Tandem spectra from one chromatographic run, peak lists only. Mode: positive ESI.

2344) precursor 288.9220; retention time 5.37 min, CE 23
strong (>30%): 256.2632 202.0893
medium (5-30%): 257.2678 220.9349 92.0343

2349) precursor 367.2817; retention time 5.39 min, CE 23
strong (>30%): 367.2820
weak (<5%): 228.9667 153.0407 138.8387 121.1125 108.1479 50.0080

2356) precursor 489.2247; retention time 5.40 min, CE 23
strong (>30%): 489.2253
medium (5-30%): 202.0777
weak (<5%): 483.7207 471.4023 446.2748 433.2520 418.9951 377.1887 266.8141 74.9841

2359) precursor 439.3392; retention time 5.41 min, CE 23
strong (>30%): 439.3415
medium (5-30%): 202.0779
weak (<5%): 377.4442 353.2496 329.9336 228.9633 107.0944 92.9491 64.9551

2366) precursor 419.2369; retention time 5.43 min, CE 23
strong (>30%): 363.1721 202.0777
medium (5-30%): 277.0049 238.1966 184.1999 92.0721 90.1173 65.9736

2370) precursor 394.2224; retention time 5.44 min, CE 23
strong (>30%): 202.0780
medium (5-30%): 284.9503 228.9689 155.8304 92.9691 83.0759 57.9023 57.0580

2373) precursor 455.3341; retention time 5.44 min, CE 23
strong (>30%): 455.3341
weak (<5%): 202.0775

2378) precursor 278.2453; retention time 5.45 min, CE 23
strong (>30%): 278.2451
medium (5-30%): 248.0772 228.9635 121.1463

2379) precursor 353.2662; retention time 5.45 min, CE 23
strong (>30%): 353.2662
medium (5-30%): 228.9607
weak (<5%): 220.0719 215.0631 63.8986 57.0560

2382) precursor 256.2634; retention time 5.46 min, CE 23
strong (>30%): 256.2631

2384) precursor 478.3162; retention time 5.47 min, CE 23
strong (>30%): 228.9664 140.8780 133.7013 94.7677 83.2601 83.0530 51.6846

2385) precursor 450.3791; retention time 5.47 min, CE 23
strong (>30%): 432.9178 386.0800 269.3401 197.4506 193.5197 140.3917 111.7075 92.3492 60.5931

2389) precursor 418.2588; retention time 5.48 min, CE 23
strong (>30%): 274.2244 228.9650 227.0175 213.9486 134.9915

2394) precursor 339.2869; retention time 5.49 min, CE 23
strong (>30%): 339.2867
weak (<5%): 339.1541

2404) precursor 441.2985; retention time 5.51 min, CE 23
strong (>30%): 441.2983
medium (5-30%): 245.8891 209.8719 88.0369

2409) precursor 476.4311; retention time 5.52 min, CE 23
strong (>30%): 228.9745 228.9615 202.0894 159.9149 91.8681 88.8801 58.0677

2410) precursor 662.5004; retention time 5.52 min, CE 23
strong (>30%): 662.4996 136.0618
medium (5-30%): 184.0735
weak (<5%): 624.1948 572.7856 420.1841 410.6689 92.8690 81.9228

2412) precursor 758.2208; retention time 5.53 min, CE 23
strong (>30%): 503.1074 429.0878 415.0365 359.0287 355.0695 299.0615 281.0505
medium (5-30%): 239.0953 221.0849 184.0735

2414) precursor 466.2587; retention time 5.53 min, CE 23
strong (>30%): 322.0701 296.7678 248.1793 228.9705 216.2560 213.0945 64.9721 59.9188

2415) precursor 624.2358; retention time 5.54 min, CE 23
strong (>30%): 614.3787 300.0697 293.3093 246.7333 228.9622 226.7813 226.0281 221.0853

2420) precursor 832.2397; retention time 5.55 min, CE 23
strong (>30%): 355.0698 299.0626
medium (5-30%): 704.0386 577.1307 429.0885 415.0375 281.0515 228.9606 221.0849 184.0740

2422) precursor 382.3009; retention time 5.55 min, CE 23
strong (>30%): 382.3011
weak (<5%): 329.4002 298.8289 206.2558 140.0308

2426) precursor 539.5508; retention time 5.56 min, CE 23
strong (>30%): 456.3392 379.2799 324.8885 209.0131 202.0894 58.0750

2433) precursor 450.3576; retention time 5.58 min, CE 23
strong (>30%): 362.9757 228.9653 137.1194 136.0368 129.9293 86.0223 53.9783

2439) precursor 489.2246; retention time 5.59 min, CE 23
strong (>30%): 489.2252
medium (5-30%): 433.2517 377.1876
weak (<5%): 435.4964 424.0137 229.0615 228.9678 202.0894 88.9784 80.9479

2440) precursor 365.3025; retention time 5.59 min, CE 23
strong (>30%): 365.3022

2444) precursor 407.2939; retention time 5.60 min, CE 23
strong (>30%): 407.2938
weak (<5%): 407.1648

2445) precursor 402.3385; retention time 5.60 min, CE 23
strong (>30%): 355.7772 328.2701 202.0895 68.9456

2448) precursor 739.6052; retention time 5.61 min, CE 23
strong (>30%): 665.5550 399.2973 381.2979 228.9697
medium (5-30%): 725.0832 679.5848 214.1492 202.0894 184.0737 176.9953

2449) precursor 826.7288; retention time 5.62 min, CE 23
strong (>30%): 102.1277

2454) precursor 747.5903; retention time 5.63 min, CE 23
strong (>30%): 747.5905

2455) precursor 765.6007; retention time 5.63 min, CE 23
strong (>30%): 747.5917 184.0734
medium (5-30%): 709.5353 407.2936 381.2984 228.9647
weak (<5%): 630.5341 361.1713 285.1559 186.0829

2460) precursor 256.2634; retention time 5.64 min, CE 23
strong (>30%): 256.2631

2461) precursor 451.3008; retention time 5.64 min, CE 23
strong (>30%): 451.3012

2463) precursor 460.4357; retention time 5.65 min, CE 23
strong (>30%): 397.2622 323.2251 228.9631 202.0893 129.1451 75.9546 57.0224

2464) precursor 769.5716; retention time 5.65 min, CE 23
strong (>30%): 769.5731
medium (5-30%): 752.6083
weak (<5%): 267.2690

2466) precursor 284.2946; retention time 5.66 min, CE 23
strong (>30%): 284.2944

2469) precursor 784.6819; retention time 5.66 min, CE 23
strong (>30%): 783.0760 771.3960 702.8222 466.4960 429.2761 213.9017 202.0893 184.0739 91.9583

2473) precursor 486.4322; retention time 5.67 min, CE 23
strong (>30%): 429.2763 249.1864 245.1222 237.7380 228.9689 117.0107 101.8554 92.0446 88.9782 68.0712

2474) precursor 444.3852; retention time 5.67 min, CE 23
strong (>30%): 398.2672 342.2400 324.2295 267.2682 228.9700
medium (5-30%): 139.8234 83.9787

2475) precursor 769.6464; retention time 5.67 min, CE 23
strong (>30%): 752.6084 727.5765 624.1655 429.2760 372.9413 228.9623 224.2766 191.8069 184.0734 135.0776

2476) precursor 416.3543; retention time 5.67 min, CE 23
strong (>30%): 395.8775 272.8492 262.1558

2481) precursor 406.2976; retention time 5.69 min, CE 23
strong (>30%): 406.2972
weak (<5%): 389.0587 242.2484 228.9630 140.9284 119.9091 93.8760

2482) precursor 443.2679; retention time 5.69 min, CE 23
strong (>30%): 443.2679 397.2615 341.2366 323.2257
medium (5-30%): 425.1743 385.9891 329.7988 172.8414

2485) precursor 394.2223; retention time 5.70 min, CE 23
strong (>30%): 228.9609 167.0505

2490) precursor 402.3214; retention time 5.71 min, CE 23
strong (>30%): 385.2957 385.1879 384.3335 326.3240 266.1324 228.9690 146.9547 120.8451 117.0262 50.9022

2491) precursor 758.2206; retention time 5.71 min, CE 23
strong (>30%): 503.1073 429.0878 415.0364 359.0290 355.0705 299.0619 281.0507 184.0735
medium (5-30%): 221.0848 149.0451

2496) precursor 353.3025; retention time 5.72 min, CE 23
strong (>30%): 353.3024

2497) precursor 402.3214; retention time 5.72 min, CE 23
strong (>30%): 228.9658 150.8519 122.8498 88.9785 60.9553

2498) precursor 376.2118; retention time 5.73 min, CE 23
strong (>30%): 376.2099 253.2955 196.1974 103.1256 88.9781

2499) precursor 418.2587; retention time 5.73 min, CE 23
strong (>30%): 329.1330 251.7872 116.9805 111.0055 71.0662

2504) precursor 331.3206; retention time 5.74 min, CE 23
strong (>30%): 317.2877 229.2132 202.0895 201.1706 176.8432 75.8906

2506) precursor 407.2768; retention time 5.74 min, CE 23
strong (>30%): 363.2876 202.0893
medium (5-30%): 307.9580 213.8121 195.9173 188.0165 139.9233 134.1466 83.0175 61.9023

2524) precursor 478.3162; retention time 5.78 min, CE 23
strong (>30%): 462.2954 225.9897 207.2042 149.9893 145.0269 118.9223 103.9212 71.9392

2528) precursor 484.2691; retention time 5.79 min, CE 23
strong (>30%): 484.2753
medium (5-30%): 467.3578 399.1751 230.9251 133.0858 94.9254 89.0597 83.9940

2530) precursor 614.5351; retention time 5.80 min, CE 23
strong (>30%): 614.5263 359.0663 327.7703 228.9573 224.2079 202.0894 173.0047 133.0862 88.9778 71.9441

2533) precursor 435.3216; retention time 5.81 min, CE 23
strong (>30%): 223.9160 214.8056 202.0894 182.1742 102.9667 58.9012 50.0514

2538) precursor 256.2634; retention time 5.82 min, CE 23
strong (>30%): 256.2632

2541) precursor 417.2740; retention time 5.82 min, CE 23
strong (>30%): 269.8597 254.0277 239.1291 228.9689 94.0390 88.9788 79.9343 78.0765

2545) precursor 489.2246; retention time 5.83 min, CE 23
strong (>30%): 489.2256
medium (5-30%): 433.2519 377.1886
weak (<5%): 471.4082 418.9981 400.9854 228.9646 202.0893 64.0856

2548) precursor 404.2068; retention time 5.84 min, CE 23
strong (>30%): 328.9379 274.4364 268.3147 182.1580 151.2181 132.7447 95.5665 57.4497

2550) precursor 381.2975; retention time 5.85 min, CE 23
strong (>30%): 381.2976
weak (<5%): 230.9174 145.8802 87.8949

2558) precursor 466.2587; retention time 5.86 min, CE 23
strong (>30%): 347.3685 252.0078 229.2188 228.9683 136.0053 62.9646

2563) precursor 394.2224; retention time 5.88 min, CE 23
strong (>30%): 228.9638

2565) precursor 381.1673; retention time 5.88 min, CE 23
strong (>30%): 381.1671
weak (<5%): 351.9831 342.8541 255.8753 242.1375 228.9651 203.8568

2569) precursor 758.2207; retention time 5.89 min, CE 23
strong (>30%): 503.1077 429.0881 415.0356 355.0695 299.0615 281.0507 184.0733
medium (5-30%): 359.0282 239.0955 221.0847

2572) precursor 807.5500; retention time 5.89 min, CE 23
strong (>30%): 674.4066 413.2675 358.8622 202.0894 184.0736 172.7983 167.9840 105.1459 96.9088 94.0442

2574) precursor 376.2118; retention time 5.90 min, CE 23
strong (>30%): 376.2115 228.9705 216.9506 168.1613 147.0364 145.9642 115.1458 68.0554 57.0728

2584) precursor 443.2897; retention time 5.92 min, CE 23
strong (>30%): 425.1751 360.3574

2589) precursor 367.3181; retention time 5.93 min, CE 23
strong (>30%): 367.3181

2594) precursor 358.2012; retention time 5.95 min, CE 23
strong (>30%): 358.2016 264.1337

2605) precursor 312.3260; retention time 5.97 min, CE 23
strong (>30%): 312.3259
weak (<5%): 228.9601

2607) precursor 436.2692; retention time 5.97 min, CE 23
strong (>30%): 402.8140 349.2721 245.3016 228.9706 166.8079 88.9122 57.9442

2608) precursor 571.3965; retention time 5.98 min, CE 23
strong (>30%): 571.3961
weak (<5%): 531.5519 522.1523 428.6729 247.7791 240.2900 143.9285 127.0997

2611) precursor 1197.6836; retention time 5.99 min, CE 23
strong (>30%): 1197.6826
medium (5-30%): 1179.6737 884.6042 336.0666
weak (<5%): 885.6116 825.5613 559.9144 228.9704 228.9578 199.9870

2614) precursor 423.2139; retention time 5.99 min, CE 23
strong (>30%): 423.2138
weak (<5%): 304.8434 130.8489 89.0599 64.0107 62.9792

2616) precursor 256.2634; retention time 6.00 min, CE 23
strong (>30%): 256.2632

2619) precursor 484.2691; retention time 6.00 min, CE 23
strong (>30%): 484.2748
medium (5-30%): 417.8502 385.9264 245.0661 228.9615 61.9661

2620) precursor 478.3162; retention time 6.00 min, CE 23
strong (>30%): 419.7335 294.7254 136.9211

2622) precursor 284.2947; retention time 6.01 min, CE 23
strong (>30%): 284.2945

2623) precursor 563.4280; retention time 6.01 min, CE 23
strong (>30%): 563.4275

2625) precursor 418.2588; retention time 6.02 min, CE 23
strong (>30%): 396.0102 228.9634 125.1578 89.9491 70.0276 60.9030 59.0150

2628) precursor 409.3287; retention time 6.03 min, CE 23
strong (>30%): 409.3287
weak (<5%): 363.3617 318.7927 243.0653 228.9622 202.0659

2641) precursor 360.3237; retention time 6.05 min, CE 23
strong (>30%): 360.3236

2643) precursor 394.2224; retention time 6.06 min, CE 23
strong (>30%): 228.9671 162.0024 103.9121 98.8749

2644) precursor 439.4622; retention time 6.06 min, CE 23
strong (>30%): 311.2237 125.1271 93.9968 75.9410

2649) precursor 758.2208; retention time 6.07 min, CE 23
strong (>30%): 503.1073 429.0887 415.0367 359.0283 355.0698 299.0615 281.0508 184.0734
medium (5-30%): 221.0847 149.0449

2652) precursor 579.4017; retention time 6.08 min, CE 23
strong (>30%): 579.4059
medium (5-30%): 305.7072 284.2119 228.9625 164.9524 141.1327 106.9474 66.9211 63.0450

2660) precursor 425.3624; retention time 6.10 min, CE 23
strong (>30%): 425.3657
medium (5-30%): 155.1431 81.0699
weak (<5%): 183.1745 127.1119 99.0807 95.0855 85.1012 71.0856 57.0699

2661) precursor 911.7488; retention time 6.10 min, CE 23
strong (>30%): 765.0744 509.2043 364.0910 233.1748 228.9648 215.2112 202.0893 175.1333 117.0910
medium (5-30%): 344.2782

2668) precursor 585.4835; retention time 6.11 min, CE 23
strong (>30%): 569.4242 530.3766 384.9877 363.6666 264.2679 203.9109 202.0894 168.2068 138.8810 133.0860

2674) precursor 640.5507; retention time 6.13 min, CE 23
strong (>30%): 357.8172 310.7272 244.1026 202.0894 159.0587 127.0560 107.9463

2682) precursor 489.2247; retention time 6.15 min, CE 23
strong (>30%): 489.2254 433.2500 377.1874
weak (<5%): 228.9622

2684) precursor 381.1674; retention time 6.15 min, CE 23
strong (>30%): 381.1671
weak (<5%): 228.9713 210.1290 183.1080 135.9307 119.1414 88.9780 82.0011

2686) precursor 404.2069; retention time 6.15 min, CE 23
strong (>30%): 349.1543 258.2785 160.9997 71.0239 67.0109

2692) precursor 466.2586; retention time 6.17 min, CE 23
strong (>30%): 460.3762 316.0981 90.0824 64.0587 61.0753

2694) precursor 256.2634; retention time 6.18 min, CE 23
strong (>30%): 256.2630

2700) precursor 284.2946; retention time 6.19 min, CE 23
strong (>30%): 284.2944
weak (<5%): 202.0776

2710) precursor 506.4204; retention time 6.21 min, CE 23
strong (>30%): 202.0781
medium (5-30%): 443.9161 264.0533 261.2527 237.8536 211.9109 128.8423 124.1095 104.0435 57.9516

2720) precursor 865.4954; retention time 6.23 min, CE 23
strong (>30%): 865.4944
weak (<5%): 509.2021 430.3503 285.2067 202.0894 184.0736 168.0415 141.1002

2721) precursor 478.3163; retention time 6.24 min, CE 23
strong (>30%): 296.2374 228.9614 217.7928 202.0894 102.0469 100.8798

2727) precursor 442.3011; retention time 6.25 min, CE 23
strong (>30%): 442.3005
weak (<5%): 244.8734 195.1948 187.0755 170.1083 113.1157 112.0126 99.9730 81.9107

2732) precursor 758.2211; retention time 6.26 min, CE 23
strong (>30%): 503.1059 429.0882 415.0363 355.0703 299.0617 281.0512
medium (5-30%): 359.0287 341.0189 239.0954 184.0732

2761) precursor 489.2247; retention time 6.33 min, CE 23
strong (>30%): 489.2251
medium (5-30%): 433.2499 377.1873
weak (<5%): 471.4041 418.9943 403.7331 365.3582 228.9693 122.8680 99.9495

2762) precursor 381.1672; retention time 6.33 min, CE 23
strong (>30%): 381.1669
weak (<5%): 271.8159 82.9740

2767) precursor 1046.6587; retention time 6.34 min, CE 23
strong (>30%): 1046.6578
weak (<5%): 884.6031

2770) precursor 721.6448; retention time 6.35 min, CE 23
strong (>30%): 721.6439
medium (5-30%): 184.0730
weak (<5%): 681.6992 510.3859 380.3178 233.0277 185.1976 126.8545 125.9397 88.9782

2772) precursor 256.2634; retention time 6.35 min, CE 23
strong (>30%): 256.2631

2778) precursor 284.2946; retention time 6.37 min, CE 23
strong (>30%): 284.2943

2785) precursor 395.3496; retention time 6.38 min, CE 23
strong (>30%): 395.3494
weak (<5%): 392.4017 237.0095 228.9697 193.1998 139.0591 73.9319

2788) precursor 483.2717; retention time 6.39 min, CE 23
strong (>30%): 236.9570 234.1723 221.9061 133.0860 123.9452

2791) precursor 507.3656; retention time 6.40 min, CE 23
strong (>30%): 507.3651
weak (<5%): 369.2961 200.9066 163.9122 144.1484 53.9987

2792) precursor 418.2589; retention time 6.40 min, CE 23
strong (>30%): 281.7204 228.9691 206.7993 202.0895 97.8758

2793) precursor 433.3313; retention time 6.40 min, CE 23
strong (>30%): 377.1888 266.2092 262.0666 256.2834 228.9668 191.1064 187.1195 81.0409 77.9565 75.0070

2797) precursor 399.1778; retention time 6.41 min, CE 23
strong (>30%): 399.1775
weak (<5%): 381.3554 380.3512 271.9586 228.9681 206.8678 134.1176 116.1071 115.9020 57.0698

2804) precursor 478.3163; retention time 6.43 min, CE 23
strong (>30%): 384.7390 254.8929 228.9692 159.9511 141.0501 139.8833 115.1314 97.0648 52.9328 51.9559

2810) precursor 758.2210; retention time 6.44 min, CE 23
strong (>30%): 503.1068 429.0882 415.0366 359.0282 355.0698 299.0615 281.0512
medium (5-30%): 221.0842 184.0734 149.0451

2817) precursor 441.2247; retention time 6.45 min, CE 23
strong (>30%): 441.2242
weak (<5%): 228.9632 203.0820 202.0779 175.8955 169.8724 119.0855 107.1307 82.0387 79.0712

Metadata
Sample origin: Homo sapiens
Mass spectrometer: Thermo Orbitrap Exploris 240
Preparation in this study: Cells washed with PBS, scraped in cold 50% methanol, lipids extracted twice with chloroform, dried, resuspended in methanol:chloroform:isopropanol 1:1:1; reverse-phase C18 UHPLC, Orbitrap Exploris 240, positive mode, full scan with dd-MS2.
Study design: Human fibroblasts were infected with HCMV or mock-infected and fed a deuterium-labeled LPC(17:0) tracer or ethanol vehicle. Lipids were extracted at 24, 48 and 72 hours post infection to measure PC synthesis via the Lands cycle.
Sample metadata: material: cultured fibroblast cells; time: 24 hours post infection; strain: HFF-hTERT fibroblasts; treatment: HCMV infection (TB40/E-GFP)
Project: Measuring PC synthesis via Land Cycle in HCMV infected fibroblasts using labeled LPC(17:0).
